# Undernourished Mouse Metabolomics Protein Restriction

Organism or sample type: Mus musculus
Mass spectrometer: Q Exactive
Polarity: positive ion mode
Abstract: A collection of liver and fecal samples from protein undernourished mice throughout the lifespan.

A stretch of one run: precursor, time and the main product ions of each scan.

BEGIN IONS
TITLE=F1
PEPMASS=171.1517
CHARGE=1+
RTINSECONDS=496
171.1514 93
125.0960 3
100.1133 7
89.0721 86
83.0867 28
72.0454 100
63.0101 2
55.0553 26
END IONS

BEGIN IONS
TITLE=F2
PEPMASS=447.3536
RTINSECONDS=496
205.1253 17
191.1092 36
177.0932 32
167.0724 22
151.0774 100
123.0823 14
109.1027 10
95.0868 12
81.0709 14
67.0552 12
END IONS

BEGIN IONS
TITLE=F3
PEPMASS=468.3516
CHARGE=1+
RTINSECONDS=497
425.3086 35
152.0806 15
151.0772 22
98.9855 31
85.1023 13
75.0450 55
71.0865 21
62.0611 100
57.0709 37
57.0345 14
END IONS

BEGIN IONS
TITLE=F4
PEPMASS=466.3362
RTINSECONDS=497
466.3367 16
448.3247 10
312.3294 12
294.3195 28
155.0126 5
151.0775 100
123.0823 7
84.0820 8
69.0709 5
55.0553 5
END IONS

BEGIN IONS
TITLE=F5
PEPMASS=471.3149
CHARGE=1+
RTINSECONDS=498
322.2803 57
321.2812 100
196.8399 33
143.1155 31
128.9946 35
71.0871 31
59.0595 29
END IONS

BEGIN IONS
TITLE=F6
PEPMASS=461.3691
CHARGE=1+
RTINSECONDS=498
443.3573 13
205.1251 10
165.0933 100
149.0984 12
119.0872 8
109.1030 14
95.0867 16
81.0710 21
69.0710 12
55.0552 8
END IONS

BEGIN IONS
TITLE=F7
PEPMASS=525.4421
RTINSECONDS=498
444.3608 15
443.3569 13
184.0758 93
166.0967 13
165.0935 44
125.0016 25
105.1117 15
104.1084 100
86.0976 52
60.0818 15
END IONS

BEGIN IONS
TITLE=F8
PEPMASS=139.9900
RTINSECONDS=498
122.0730 42
116.9735 33
99.0567 24
98.0727 100
97.0773 7
83.0613 23
70.0661 7
69.0708 8
58.0662 56
58.0298 21
END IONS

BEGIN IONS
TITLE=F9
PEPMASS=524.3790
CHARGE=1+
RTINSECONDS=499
524.3782 25
506.3642 7
443.3572 14
184.0759 94
165.0933 30
125.0016 25
104.1084 100
86.0976 46
81.0711 8
60.0818 15
END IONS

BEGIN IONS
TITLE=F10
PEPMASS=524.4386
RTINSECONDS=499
506.3668 6
443.3580 18
184.0759 96
165.0932 34
125.0016 26
104.1084 100
95.0868 6
86.0976 56
81.0709 8
60.0818 19
END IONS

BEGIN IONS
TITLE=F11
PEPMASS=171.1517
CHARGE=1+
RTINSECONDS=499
171.1516 83
117.8858 3
100.1134 6
89.0721 83
83.0866 26
72.0454 100
63.9344 3
55.0553 25
52.0232 2
END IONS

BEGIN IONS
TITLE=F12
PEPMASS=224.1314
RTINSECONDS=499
224.1311 62
165.0569 23
159.9714 47
141.9605 55
131.9761 16
113.9653 100
97.9700 24
93.0712 40
72.9381 14
56.9432 14
END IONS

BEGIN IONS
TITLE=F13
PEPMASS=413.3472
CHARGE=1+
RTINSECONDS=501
413.3472 52
205.1250 48
191.1095 29
189.0935 15
179.1091 16
177.0936 20
165.0933 68
151.0775 100
95.0868 17
69.0710 28
END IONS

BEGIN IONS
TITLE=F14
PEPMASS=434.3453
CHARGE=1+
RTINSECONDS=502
416.3336 100
398.3256 21
177.0936 60
150.0697 12
138.0697 30
137.0616 76
136.0538 30
121.0668 13
109.1030 11
81.0710 15
END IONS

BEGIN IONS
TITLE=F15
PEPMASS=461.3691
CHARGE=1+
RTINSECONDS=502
443.3570 16
205.1250 11
165.0933 100
149.0984 12
109.1026 14
95.0869 19
83.0867 14
81.0710 29
69.0709 16
55.0552 9
END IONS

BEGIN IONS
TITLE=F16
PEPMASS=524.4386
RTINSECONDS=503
443.3578 8
387.2931 9
184.0759 100
165.0933 18
125.0016 26
104.1084 83
95.0870 6
86.0976 49
81.0710 6
60.0819 14
END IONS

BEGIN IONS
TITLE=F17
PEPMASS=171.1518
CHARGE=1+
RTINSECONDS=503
171.1515 81
114.8759 3
113.1086 3
100.1133 4
89.0722 84
83.0867 24
72.0454 100
61.9927 3
55.0553 23
END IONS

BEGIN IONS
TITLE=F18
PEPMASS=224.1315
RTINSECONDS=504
224.1312 51
165.0571 20
159.9714 44
155.9768 15
141.9607 45
113.9653 100
97.9701 27
93.0712 47
79.0553 15
56.9432 20
END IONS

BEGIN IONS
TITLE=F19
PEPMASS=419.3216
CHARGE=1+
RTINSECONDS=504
280.9628 6
165.0929 7
149.0253 90
123.0628 7
85.1024 56
71.0865 100
69.0964 5
57.0710 54
END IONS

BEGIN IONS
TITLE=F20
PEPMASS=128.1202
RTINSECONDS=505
128.1200 11
111.0933 100
100.0770 3
86.0612 3
85.0773 22
82.0663 8
70.0661 39
59.0613 5
58.0662 2
55.0552 3
END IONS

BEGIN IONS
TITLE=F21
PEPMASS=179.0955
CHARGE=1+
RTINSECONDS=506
179.0952 30
138.0681 4
137.0841 100
136.0887 6
122.0893 4
120.0576 5
97.0407 4
95.0619 13
60.0225 4
52.9829 4
END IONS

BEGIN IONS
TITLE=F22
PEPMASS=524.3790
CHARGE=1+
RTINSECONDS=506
524.3782 22
506.3661 6
461.3687 7
184.0759 96
165.0933 7
125.0014 26
104.1084 100
86.0976 53
71.0740 8
60.0818 18
END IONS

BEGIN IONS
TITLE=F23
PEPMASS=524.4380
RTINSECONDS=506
506.3698 7
461.3686 10
184.0758 96
165.0934 8
139.0770 5
125.0017 23
104.1084 100
86.0976 46
71.0740 5
60.0818 17
END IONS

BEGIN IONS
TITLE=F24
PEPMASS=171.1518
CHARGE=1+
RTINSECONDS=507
171.1514 78
168.0270 3
154.1364 3
113.1086 7
100.1137 4
89.0721 90
83.0867 26
75.0493 3
72.0454 100
55.0553 25
END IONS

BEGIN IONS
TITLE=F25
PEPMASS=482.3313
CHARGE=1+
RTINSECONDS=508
341.3098 100
283.1797 12
133.0875 11
109.1026 9
95.0869 9
89.0609 19
85.1023 9
71.0866 19
62.0611 36
57.0709 32
END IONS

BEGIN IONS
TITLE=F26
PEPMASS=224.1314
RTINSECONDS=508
224.1309 64
165.0567 24
159.9713 53
155.9768 18
141.9605 56
113.9653 100
97.9701 26
93.0712 45
79.0553 18
56.9432 19
END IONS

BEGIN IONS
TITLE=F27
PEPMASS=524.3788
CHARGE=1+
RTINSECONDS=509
524.3779 23
506.3678 8
184.0759 89
165.0933 3
125.0016 21
104.1085 100
86.0976 47
71.0739 4
60.0818 16
57.0710 4
END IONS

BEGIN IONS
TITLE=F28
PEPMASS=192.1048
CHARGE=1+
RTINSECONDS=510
192.1042 14
146.0984 100
129.0716 7
120.0825 34
119.0508 3
118.0665 14
105.0714 16
103.0557 9
91.0555 5
79.0555 5
END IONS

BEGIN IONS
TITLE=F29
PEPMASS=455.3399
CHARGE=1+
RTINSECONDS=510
455.3397 100
435.4155 6
306.1626 6
216.1967 5
197.0835 15
193.8715 6
143.0266 5
121.8344 5
115.0382 18
70.0661 7
END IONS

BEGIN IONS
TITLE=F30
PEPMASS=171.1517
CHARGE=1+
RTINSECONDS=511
171.1516 91
113.1088 6
100.1132 5
89.0722 89
85.9113 4
85.0772 3
83.0867 25
72.0817 4
72.0454 100
55.0553 23
END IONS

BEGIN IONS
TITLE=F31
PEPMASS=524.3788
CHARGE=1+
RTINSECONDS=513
524.3778 20
184.0759 79
179.0728 6
165.0931 8
125.0016 25
104.1084 100
95.0867 6
86.0976 46
71.0737 4
60.0818 13
END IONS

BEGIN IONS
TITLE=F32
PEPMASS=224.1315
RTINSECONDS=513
224.1312 55
165.0571 20
159.9713 49
141.9604 56
131.9759 16
113.9652 100
97.9700 28
93.0712 38
72.9381 17
56.9432 19
END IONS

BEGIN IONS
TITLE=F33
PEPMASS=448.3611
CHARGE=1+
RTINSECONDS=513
448.3600 8
430.3497 62
412.3381 13
191.1093 17
152.0855 5
151.0775 100
150.0696 20
123.0821 11
122.0744 6
95.0868 7
END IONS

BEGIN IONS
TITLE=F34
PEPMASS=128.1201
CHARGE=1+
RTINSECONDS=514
128.1199 13
111.0932 100
86.0612 3
85.0772 23
82.0662 7
70.0661 37
59.0614 5
58.0661 2
END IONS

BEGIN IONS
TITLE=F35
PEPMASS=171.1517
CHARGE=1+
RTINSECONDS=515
171.1515 97
154.1355 7
113.1090 23
111.0932 13
100.1133 6
89.0721 82
83.0866 27
72.0820 6
72.0454 100
55.0553 26
END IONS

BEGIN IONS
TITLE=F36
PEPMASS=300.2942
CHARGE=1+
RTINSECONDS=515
300.2940 22
224.9998 7
109.1024 6
101.8898 4
71.0866 12
67.0553 6
64.0561 4
62.0611 100
57.0709 19
END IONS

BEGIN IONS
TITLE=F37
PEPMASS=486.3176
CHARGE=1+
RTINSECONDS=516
486.3154 100
433.5830 3
96.1427 3
91.3522 3
50.4320 3
END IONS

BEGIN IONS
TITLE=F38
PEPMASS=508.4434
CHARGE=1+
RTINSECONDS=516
427.3629 64
389.3105 7
205.1255 10
165.0933 100
149.0979 7
137.0981 5
83.0865 9
81.0709 8
69.0709 18
55.0552 5
END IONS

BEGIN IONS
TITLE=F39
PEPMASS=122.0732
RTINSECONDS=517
122.0730 100
105.0714 80
104.0721 6
95.0617 12
82.0537 8
81.0459 46
79.0553 4
68.0505 4
56.0506 4
54.0349 21
END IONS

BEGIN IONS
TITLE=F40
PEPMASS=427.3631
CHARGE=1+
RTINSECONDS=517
427.3622 9
205.1252 9
165.0933 100
149.0983 10
137.0981 9
83.0866 11
81.0710 8
69.0709 35
57.0709 7
55.0553 11
END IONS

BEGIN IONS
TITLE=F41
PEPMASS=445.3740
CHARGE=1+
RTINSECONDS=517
427.3625 18
205.1251 12
165.0933 100
149.0982 10
109.1028 7
83.0866 15
81.0710 9
69.0709 28
57.0709 9
55.0553 11
END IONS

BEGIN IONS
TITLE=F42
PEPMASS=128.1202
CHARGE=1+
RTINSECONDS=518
128.1199 11
111.0932 100
85.0772 24
82.0662 3
70.0661 54
68.0505 2
59.0614 7
END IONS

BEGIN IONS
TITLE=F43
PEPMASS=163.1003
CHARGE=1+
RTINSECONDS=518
163.0998 7
136.0889 6
123.0810 7
122.0730 54
105.0707 3
97.0774 3
95.0619 13
82.0537 57
81.0459 65
54.0349 100
END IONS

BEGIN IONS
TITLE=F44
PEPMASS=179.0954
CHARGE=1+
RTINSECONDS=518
179.0956 16
138.1048 5
137.0841 100
124.0889 4
120.0572 6
110.0729 7
97.0409 6
95.0618 40
69.0458 3
68.0505 13
END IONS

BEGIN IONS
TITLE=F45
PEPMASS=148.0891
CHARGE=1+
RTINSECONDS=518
148.0889 100
125.0727 6
123.9659 3
122.0728 3
108.0696 5
107.0619 76
105.0714 74
80.0506 7
67.0300 19
66.0348 25
END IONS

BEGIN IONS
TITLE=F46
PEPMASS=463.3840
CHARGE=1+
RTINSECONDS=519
445.3688 15
427.3619 26
205.1252 9
166.0965 9
165.0933 100
164.0853 12
137.0982 7
83.0867 9
69.0709 18
55.0554 8
END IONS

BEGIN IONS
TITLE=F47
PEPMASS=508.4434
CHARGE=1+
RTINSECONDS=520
427.3622 83
205.1248 12
191.1091 6
165.0932 100
149.0981 7
97.1023 7
83.0866 13
81.0710 8
69.0708 23
57.0709 7
END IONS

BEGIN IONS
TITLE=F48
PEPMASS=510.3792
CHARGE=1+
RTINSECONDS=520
369.3563 26
161.1346 13
147.1189 19
142.0284 100
135.1186 10
109.1027 16
105.0713 10
95.0867 22
81.0710 15
69.0708 11
END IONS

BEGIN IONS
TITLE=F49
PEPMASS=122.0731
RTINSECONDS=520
122.0730 100
105.0713 37
105.0463 3
104.0720 4
95.0617 9
82.0535 6
81.0458 37
68.0504 2
56.0504 3
54.0348 14
END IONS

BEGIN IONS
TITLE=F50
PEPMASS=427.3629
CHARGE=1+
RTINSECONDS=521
427.3622 9
205.1254 9
165.0933 100
163.1140 7
149.0983 8
137.0979 8
83.0867 11
81.0710 7
69.0709 30
55.0553 8
END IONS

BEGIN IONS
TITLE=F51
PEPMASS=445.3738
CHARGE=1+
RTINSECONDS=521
427.3627 14
205.1249 10
165.0933 100
149.0981 10
137.0979 8
95.0867 8
83.0867 14
81.0710 10
69.0709 26
55.0553 12
END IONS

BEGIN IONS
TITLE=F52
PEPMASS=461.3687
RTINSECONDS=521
443.3560 9
191.1101 8
177.0934 14
165.0934 100
149.0983 14
137.0983 12
95.0868 24
81.0709 30
69.0710 18
55.0553 9
END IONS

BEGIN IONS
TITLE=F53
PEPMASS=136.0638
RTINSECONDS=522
136.0637 100
119.0370 5
118.0667 6
109.0777 21
96.0696 9
95.0741 6
95.0617 29
91.0554 11
68.0505 11
54.0348 4
END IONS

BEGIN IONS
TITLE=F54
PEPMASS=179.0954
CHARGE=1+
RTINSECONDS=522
179.0957 17
138.1044 5
137.0842 100
120.0572 6
110.0727 6
97.0411 5
96.0570 4
95.0617 40
69.0458 6
68.0505 15
END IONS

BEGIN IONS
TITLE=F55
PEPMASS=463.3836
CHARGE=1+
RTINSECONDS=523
445.3707 15
444.3653 7
427.3605 17
205.1243 9
166.0969 11
165.0933 100
164.0857 14
137.0979 8
69.0709 18
55.0552 7
END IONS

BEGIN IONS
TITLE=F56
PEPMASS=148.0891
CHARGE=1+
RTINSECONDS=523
148.0890 100
125.0728 5
121.0776 4
108.0697 8
107.0619 96
105.0714 51
91.0555 4
80.0506 6
67.0302 18
66.0348 31
END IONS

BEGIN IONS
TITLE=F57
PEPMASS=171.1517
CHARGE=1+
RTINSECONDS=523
171.1514 80
154.1360 17
113.1088 35
111.0934 11
100.1133 10
89.0722 96
83.0865 25
72.0818 9
72.0454 100
55.0553 23
END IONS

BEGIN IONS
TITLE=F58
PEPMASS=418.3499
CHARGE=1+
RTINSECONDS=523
400.3386 100
177.0934 43
150.0697 6
138.0694 17
137.0616 49
136.0537 16
121.0666 6
109.1027 6
81.0710 9
69.0708 7
END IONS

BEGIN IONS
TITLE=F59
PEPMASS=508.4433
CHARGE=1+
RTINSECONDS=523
445.3714 5
427.3622 67
205.1252 11
165.0933 100
149.0983 6
83.0867 8
81.0709 5
69.0709 16
57.0709 5
55.0552 6
END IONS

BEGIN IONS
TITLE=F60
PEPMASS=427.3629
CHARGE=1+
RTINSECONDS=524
427.3624 11
205.1251 10
165.0933 100
149.0982 7
137.0978 8
95.0868 7
83.0866 12
81.0710 8
69.0709 30
55.0553 10
END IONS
